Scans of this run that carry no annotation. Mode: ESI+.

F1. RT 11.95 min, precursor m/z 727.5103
strong (>30%): 641.475 642.480 727.512
medium (5-30%): 69.044 89.060 183.116 555.438 556.443 685.427 686.440

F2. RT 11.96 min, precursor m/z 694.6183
strong (>30%): 89.059 172.078 197.130 327.201 694.620
medium (5-30%): 133.087 273.256 290.256 495.388 607.380

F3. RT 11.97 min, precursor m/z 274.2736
strong (>30%): 70.065 85.101 274.276
weak (<5%): 203.141

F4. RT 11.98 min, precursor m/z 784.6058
strong (>30%): 784.604
medium (5-30%): 69.044 124.086 235.133 446.364 521.420 697.533 711.576 749.579
weak (<5%): 149.129

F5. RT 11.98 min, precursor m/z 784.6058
strong (>30%): 697.537 698.540
medium (5-30%): 79.055 184.073 356.093 395.312 417.297 698.578 699.543 710.562

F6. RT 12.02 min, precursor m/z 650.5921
strong (>30%): 89.060 133.085 283.173 650.593
medium (5-30%): 177.110 235.132 284.174
weak (<5%): 265.162 466.374 637.299

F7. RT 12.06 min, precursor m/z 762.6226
strong (>30%): 93.066 184.070 236.142 762.624
medium (5-30%): 116.079 265.211 408.336 465.350 480.362 733.501

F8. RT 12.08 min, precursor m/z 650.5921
strong (>30%): 177.112 283.175 284.176 650.588
medium (5-30%): 89.061 119.088 133.087 235.129 239.148 368.318

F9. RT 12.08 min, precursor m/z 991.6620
strong (>30%): 991.662
medium (5-30%): 184.115 337.282 349.201 398.239 559.396 800.514 927.661
weak (<5%): 257.224 345.283

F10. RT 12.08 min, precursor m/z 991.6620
strong (>30%): 297.179 349.199 689.436 690.440 991.664
medium (5-30%): 265.138 326.218 619.317 633.475 721.321

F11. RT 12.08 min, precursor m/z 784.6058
strong (>30%): 143.070 259.091 379.302 380.336 685.438 784.600
medium (5-30%): 71.050 509.416 539.434 656.536

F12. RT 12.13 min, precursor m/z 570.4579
strong (>30%): 57.071 59.048 89.058 96.089 119.085 125.040 219.212 440.343
medium (5-30%): 103.037 203.181

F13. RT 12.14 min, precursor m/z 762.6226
strong (>30%): 69.070 281.243 383.200 480.371 483.386 498.386 500.397 501.390 694.464 762.627

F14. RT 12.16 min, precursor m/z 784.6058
strong (>30%): 697.536 784.599
medium (5-30%): 109.099 173.132 181.158 184.075 311.290 363.300 624.506 699.546

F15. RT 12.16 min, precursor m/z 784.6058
strong (>30%): 81.070 697.538 710.571 711.581
medium (5-30%): 321.255 377.315 395.311 467.376 698.538 699.545

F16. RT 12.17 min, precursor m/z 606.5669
strong (>30%): 89.060 133.086 239.149
medium (5-30%): 95.084 177.108 240.148 348.335 495.269
weak (<5%): 371.098 568.457

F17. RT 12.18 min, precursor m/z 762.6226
strong (>30%): 67.053 121.100 147.047 162.112 184.072 225.159 498.382 499.378 500.395 762.624

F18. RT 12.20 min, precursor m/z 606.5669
strong (>30%): 239.148
medium (5-30%): 89.059 133.085 151.098 177.111 240.153 288.166 575.550
weak (<5%): 407.333 452.334

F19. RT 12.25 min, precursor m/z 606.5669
strong (>30%): 239.149
medium (5-30%): 89.060 133.086 134.089 195.122 240.153 283.282 606.561
weak (<5%): 317.269 461.336

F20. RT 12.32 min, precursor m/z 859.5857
strong (>30%): 859.596
medium (5-30%): 81.069 173.128 403.234 477.275 481.325 645.293 709.380 737.549 816.555

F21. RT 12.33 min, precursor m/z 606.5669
strong (>30%): 239.149
medium (5-30%): 89.060 133.084 147.080 195.120 240.153 270.249 355.066 588.450 606.559

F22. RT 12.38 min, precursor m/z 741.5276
strong (>30%): 741.524
medium (5-30%): 161.933 365.321 451.321 656.501
weak (<5%): 310.282 455.330 515.524 655.495 661.558

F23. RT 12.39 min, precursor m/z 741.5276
strong (>30%): 85.101 125.130 133.084 197.076 367.332 573.456 655.493 656.498 706.457 741.522

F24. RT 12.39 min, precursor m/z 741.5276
strong (>30%): 55.053 57.070 91.052 187.111 413.191
medium (5-30%): 73.046 73.066 104.105 158.961 206.199

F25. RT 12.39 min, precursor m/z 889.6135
strong (>30%): 889.617
medium (5-30%): 109.064 283.203 297.185 521.452 547.428 670.472
weak (<5%): 147.084 439.286 638.402

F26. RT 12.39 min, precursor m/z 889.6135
strong (>30%): 889.615
medium (5-30%): 69.070 79.051 139.073 221.131 236.110 321.168 587.387 661.413 750.506

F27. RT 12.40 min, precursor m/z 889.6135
strong (>30%): 889.617
medium (5-30%): 147.116 602.448 709.545
weak (<5%): 179.104 285.224 599.466 662.422 688.169 725.496

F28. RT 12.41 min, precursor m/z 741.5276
strong (>30%): 741.525
medium (5-30%): 407.328 421.288 605.413 725.547
weak (<5%): 498.532 565.513 647.468

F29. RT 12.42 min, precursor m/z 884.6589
strong (>30%): 249.143 533.380 534.392 569.453 570.459 607.404 884.662
medium (5-30%): 250.152 818.593 838.632

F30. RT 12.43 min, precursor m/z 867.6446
strong (>30%): 867.647
medium (5-30%): 95.085 849.630
weak (<5%): 195.102 341.221 425.318 517.431 590.425 673.472 778.599

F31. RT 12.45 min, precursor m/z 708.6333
strong (>30%): 133.085 327.200 708.637
medium (5-30%): 89.057 328.199 329.206 441.321 453.355 573.563 691.655

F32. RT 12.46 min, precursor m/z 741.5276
strong (>30%): 741.528
weak (<5%): 261.227 263.161 397.326 441.338 470.387 523.467 655.487 656.485 690.559

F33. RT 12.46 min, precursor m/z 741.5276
strong (>30%): 655.488 656.494 741.527
medium (5-30%): 657.492
weak (<5%): 83.085 335.218 411.359 452.165 569.445 571.463

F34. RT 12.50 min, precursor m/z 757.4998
strong (>30%): 757.501
medium (5-30%): 111.116 181.082 426.229
weak (<5%): 321.261 409.405 492.383 529.352 655.520 727.558

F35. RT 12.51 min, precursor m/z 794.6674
strong (>30%): 269.245 283.266 794.671
medium (5-30%): 184.075 377.680 421.327 490.441 504.344 710.554 727.512

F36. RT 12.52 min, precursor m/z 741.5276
strong (>30%): 64.976 67.053 109.100 203.056 337.158 360.182 570.448 655.495 656.495
medium (5-30%): 71.046

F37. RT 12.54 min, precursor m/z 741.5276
strong (>30%): 96.088 195.060 349.161 570.451 656.494
medium (5-30%): 85.101 97.024 161.020 569.465 655.494

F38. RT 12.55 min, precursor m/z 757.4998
strong (>30%): 57.069 146.982 184.071 379.205 390.139 415.030 591.441 671.516 697.636 757.501

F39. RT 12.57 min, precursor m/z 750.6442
strong (>30%): 283.262 565.427 750.645
medium (5-30%): 97.104 133.087 155.068 255.228 284.264 371.317 415.336

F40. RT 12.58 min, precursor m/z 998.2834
strong (>30%): 73.047 281.052 341.016 355.069 356.068
medium (5-30%): 267.001 282.053 357.067 371.100 431.088

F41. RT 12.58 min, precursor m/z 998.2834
strong (>30%): 73.047 147.064 266.999
medium (5-30%): 207.033 221.084 268.000 281.050 341.016 355.070 356.068

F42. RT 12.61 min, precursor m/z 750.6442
strong (>30%): 283.263 750.646
medium (5-30%): 72.089 133.084 269.247 281.188 284.238 284.269 381.310 565.432

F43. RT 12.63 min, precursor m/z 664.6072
strong (>30%): 89.060 133.084 283.176 664.610
medium (5-30%): 177.113 283.265 284.174
weak (<5%): 285.124 384.306 466.356

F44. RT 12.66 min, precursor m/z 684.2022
strong (>30%): 221.084 341.017 429.087 430.086 431.085
medium (5-30%): 281.050 342.016 355.069 356.069 684.204

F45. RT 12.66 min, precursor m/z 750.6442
strong (>30%): 283.262 284.266 750.643
medium (5-30%): 89.059 155.102 255.226 566.431 743.041
weak (<5%): 205.137 722.217

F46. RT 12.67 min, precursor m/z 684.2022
strong (>30%): 355.069 429.088 431.088
medium (5-30%): 221.084 281.050 295.102 341.018 356.069 430.090 684.201

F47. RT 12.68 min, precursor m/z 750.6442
strong (>30%): 255.232 283.262 750.642
medium (5-30%): 90.062 133.087 175.148 179.116 266.147 365.316 501.350

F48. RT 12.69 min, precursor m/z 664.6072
strong (>30%): 283.174 664.609
medium (5-30%): 89.060 121.098 133.086 175.130 177.116 284.180
weak (<5%): 130.159 361.291

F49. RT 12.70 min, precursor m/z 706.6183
strong (>30%): 283.262 284.268
medium (5-30%): 89.059 133.088 255.233 269.250
weak (<5%): 85.101 90.062 95.084 228.227

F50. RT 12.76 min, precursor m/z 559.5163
strong (>30%): 67.055 99.042 559.513
medium (5-30%): 57.069 82.073 175.109 187.150 228.203 269.250 529.326

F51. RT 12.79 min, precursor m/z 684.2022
strong (>30%): 221.085 341.019 355.070 429.089 430.089 431.086
medium (5-30%): 73.047 281.051 356.073 684.203

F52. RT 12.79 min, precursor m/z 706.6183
strong (>30%): 283.263 706.618
medium (5-30%): 269.240 284.265 521.402
weak (<5%): 83.087 89.059 522.407 535.478 617.443

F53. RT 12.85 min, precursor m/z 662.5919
strong (>30%): 133.087 283.175 283.264 284.266
medium (5-30%): 269.250 284.175 452.362 477.374 607.393 662.586

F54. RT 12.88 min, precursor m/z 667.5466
strong (>30%): 667.549
medium (5-30%): 89.059 179.104 228.182 230.162 291.211 311.297 443.206 665.456
weak (<5%): 652.569

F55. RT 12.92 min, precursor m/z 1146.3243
strong (>30%): 73.047 281.052 342.017 355.070 356.068 429.087
medium (5-30%): 341.019 415.037 430.087 445.118

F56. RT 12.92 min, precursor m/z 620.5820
strong (>30%): 133.085 239.148
medium (5-30%): 89.059 176.099 195.123 240.150 620.585
weak (<5%): 211.149 421.352 435.369

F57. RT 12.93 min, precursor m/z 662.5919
strong (>30%): 283.262
medium (5-30%): 57.069 130.158 269.246 284.265 415.333 463.359 477.376 478.385 662.593

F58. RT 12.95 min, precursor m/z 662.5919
strong (>30%): 283.263
medium (5-30%): 71.087 85.100 133.089 251.182 255.231 256.246 269.246 284.265 495.262

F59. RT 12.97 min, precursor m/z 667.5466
strong (>30%): 667.545
medium (5-30%): 129.070 133.087 136.047 307.266 386.318 400.321
weak (<5%): 344.320 412.363 550.483

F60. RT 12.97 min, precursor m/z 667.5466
strong (>30%): 667.544
medium (5-30%): 73.046 79.055 85.064 117.072 119.085 144.100 167.105 312.299 501.358

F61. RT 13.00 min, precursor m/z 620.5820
strong (>30%): 239.149
medium (5-30%): 89.060 90.062 133.085 135.088 151.094 240.152 407.333 575.309 620.587

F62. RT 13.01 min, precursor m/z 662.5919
strong (>30%): 283.263
medium (5-30%): 109.101 207.127 229.158 255.231 269.253 284.266 495.266 551.318 662.587

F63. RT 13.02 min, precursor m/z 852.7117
strong (>30%): 283.266 852.714
medium (5-30%): 133.085 284.265 501.413 644.384 654.492 770.535 791.617 798.633

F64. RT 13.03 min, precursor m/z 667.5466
strong (>30%): 77.037 81.071 82.070 187.108 218.104
medium (5-30%): 189.164 372.364 380.335
weak (<5%): 218.164

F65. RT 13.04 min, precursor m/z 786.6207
strong (>30%): 786.620
medium (5-30%): 142.123 372.350 378.235 523.468 606.457 699.551
weak (<5%): 169.085 640.535 700.552

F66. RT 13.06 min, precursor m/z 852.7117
strong (>30%): 283.262 852.710
medium (5-30%): 89.059 104.105 255.139 326.293 375.099 401.229 517.358 654.479

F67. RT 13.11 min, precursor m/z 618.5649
strong (>30%): 89.059 283.262 284.267
medium (5-30%): 71.084 73.064 83.084 133.088 158.960 205.123 239.150

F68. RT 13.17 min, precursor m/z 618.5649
strong (>30%): 89.059 283.265 284.267
medium (5-30%): 56.057 71.084 147.114 195.121 270.249 499.356 515.533

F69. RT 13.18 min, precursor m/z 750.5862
strong (>30%): 69.034
medium (5-30%): 70.036 83.087 155.070 156.074 561.491 562.488 563.490 647.518 735.556

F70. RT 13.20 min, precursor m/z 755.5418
strong (>30%): 755.539
medium (5-30%): 165.125 383.150
weak (<5%): 307.260 339.265 463.299 475.303 491.380 669.521 691.365

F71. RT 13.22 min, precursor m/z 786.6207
strong (>30%): 786.618
medium (5-30%): 333.242 381.350 391.239 457.298 473.354 491.371 492.372 607.474 699.548

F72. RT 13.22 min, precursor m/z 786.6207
strong (>30%): 699.551
medium (5-30%): 126.098 311.292 337.200 420.319 700.555 701.559 712.582 713.587 786.616

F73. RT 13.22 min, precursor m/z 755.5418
strong (>30%): 755.541
medium (5-30%): 107.083 227.127 671.527
weak (<5%): 207.038 470.371 538.441 589.479 669.504 740.599

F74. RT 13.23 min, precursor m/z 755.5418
strong (>30%): 135.117 247.088 307.260 397.301 405.220 669.502 755.541
medium (5-30%): 345.209 529.240 670.506

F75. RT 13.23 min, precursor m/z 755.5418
strong (>30%): 57.070 71.087 95.084 99.047 125.001 213.159 237.215 405.225
medium (5-30%): 345.210 584.468

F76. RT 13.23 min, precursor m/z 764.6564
strong (>30%): 283.264 764.653
medium (5-30%): 89.060 283.227 284.264 500.392 565.430 566.432
weak (<5%): 71.049 133.085

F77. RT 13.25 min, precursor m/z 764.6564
strong (>30%): 283.262 764.654
medium (5-30%): 133.085 327.288 415.341 500.394 565.431
weak (<5%): 269.248 284.265 522.403

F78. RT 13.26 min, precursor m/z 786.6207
strong (>30%): 786.621
medium (5-30%): 712.576 769.529
weak (<5%): 184.076 395.311 535.442 599.500 699.543 700.557 753.601

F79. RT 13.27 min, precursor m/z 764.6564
strong (>30%): 283.264 764.655
medium (5-30%): 89.060 133.086 284.266 565.431 566.428
weak (<5%): 69.071 81.071 177.111

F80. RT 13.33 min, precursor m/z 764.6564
strong (>30%): 283.263 764.654
medium (5-30%): 284.268 565.430 566.428
weak (<5%): 133.085 284.028 371.312 415.333 501.391

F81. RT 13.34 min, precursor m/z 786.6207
strong (>30%): 786.619
medium (5-30%): 85.100 309.282 328.194 395.311 491.366 699.555 700.551
weak (<5%): 109.102 492.372

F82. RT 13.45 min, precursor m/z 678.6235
strong (>30%): 89.059 177.111 255.229 283.173 364.189 678.624
medium (5-30%): 183.214 192.114 300.895 661.442

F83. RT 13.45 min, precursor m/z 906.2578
strong (>30%): 221.082 281.049 355.069 356.069 429.088 430.086 503.098
medium (5-30%): 357.067 431.081 906.256

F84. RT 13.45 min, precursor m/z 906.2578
strong (>30%): 73.046 221.085 281.050 341.016 355.070
medium (5-30%): 147.064 207.033 266.997 342.019 429.091

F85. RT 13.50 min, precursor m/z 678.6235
strong (>30%): 283.176 678.627
medium (5-30%): 89.059 119.083 133.084 177.110 269.261 283.257 284.180 480.403

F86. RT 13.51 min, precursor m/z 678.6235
strong (>30%): 89.060 133.085
medium (5-30%): 119.087 139.111 239.149 298.276
weak (<5%): 90.062 177.111 284.270 397.332

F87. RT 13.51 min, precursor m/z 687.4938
strong (>30%): 687.492
medium (5-30%): 89.059 272.211 307.150 308.153 415.227 451.428 504.304 562.405 617.546

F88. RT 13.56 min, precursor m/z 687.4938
strong (>30%): 687.492
medium (5-30%): 91.074 293.134 307.150 309.187 381.395 415.256 460.958 503.305 613.552

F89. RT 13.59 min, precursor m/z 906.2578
strong (>30%): 281.051 355.071 356.072 429.089
medium (5-30%): 73.046 358.064 371.111 430.090 445.125 906.257

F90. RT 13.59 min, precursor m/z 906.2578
strong (>30%): 73.046 147.066 148.063 207.032 221.086 281.050 341.017 355.070 356.068 429.086

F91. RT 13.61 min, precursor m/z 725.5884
strong (>30%): 725.585
medium (5-30%): 123.116 171.116 184.073 501.315 676.415
weak (<5%): 81.070 157.099 236.151 409.405

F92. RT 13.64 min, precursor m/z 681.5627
strong (>30%): 681.563
medium (5-30%): 55.017 119.086
weak (<5%): 297.279 361.289 375.313 411.307 429.091 537.482

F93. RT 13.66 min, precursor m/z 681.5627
strong (>30%): 681.562
medium (5-30%): 86.103
weak (<5%): 55.018 120.088 143.017 192.180 267.121 269.190 289.253 537.483

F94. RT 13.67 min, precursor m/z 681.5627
strong (>30%): 83.084 115.082 681.565
medium (5-30%): 69.071 401.310 425.335

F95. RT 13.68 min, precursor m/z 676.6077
strong (>30%): 283.263
medium (5-30%): 284.266 477.380 676.608
weak (<5%): 57.070 89.059 239.147 269.246 283.174 297.277

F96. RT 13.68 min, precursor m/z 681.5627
strong (>30%): 681.562
medium (5-30%): 395.363
weak (<5%): 352.278 396.279 429.087 537.490 584.402 664.601

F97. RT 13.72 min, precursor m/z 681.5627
strong (>30%): 681.564
weak (<5%): 59.048 71.073 237.869 239.151 355.068 411.276 494.396 537.505 680.002

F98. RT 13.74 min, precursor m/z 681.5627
strong (>30%): 681.562
weak (<5%): 88.111 147.065 153.127 175.113 623.539 665.522 676.613

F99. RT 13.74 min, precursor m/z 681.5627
strong (>30%): 401.316 681.557
medium (5-30%): 95.083 119.085 130.066 143.087 186.083 340.212 402.314 425.331

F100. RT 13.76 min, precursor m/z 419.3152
strong (>30%): 57.069 149.023 150.025
medium (5-30%): 85.103 216.183 323.177
weak (<5%): 71.084

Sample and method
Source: Tunicata
Mass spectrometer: 6545 Q-TOF LC/MS
Preparation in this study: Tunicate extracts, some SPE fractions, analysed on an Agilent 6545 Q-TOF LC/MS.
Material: tunicate
Method: Agilent 6545 Q-TOF LC/MS
Study: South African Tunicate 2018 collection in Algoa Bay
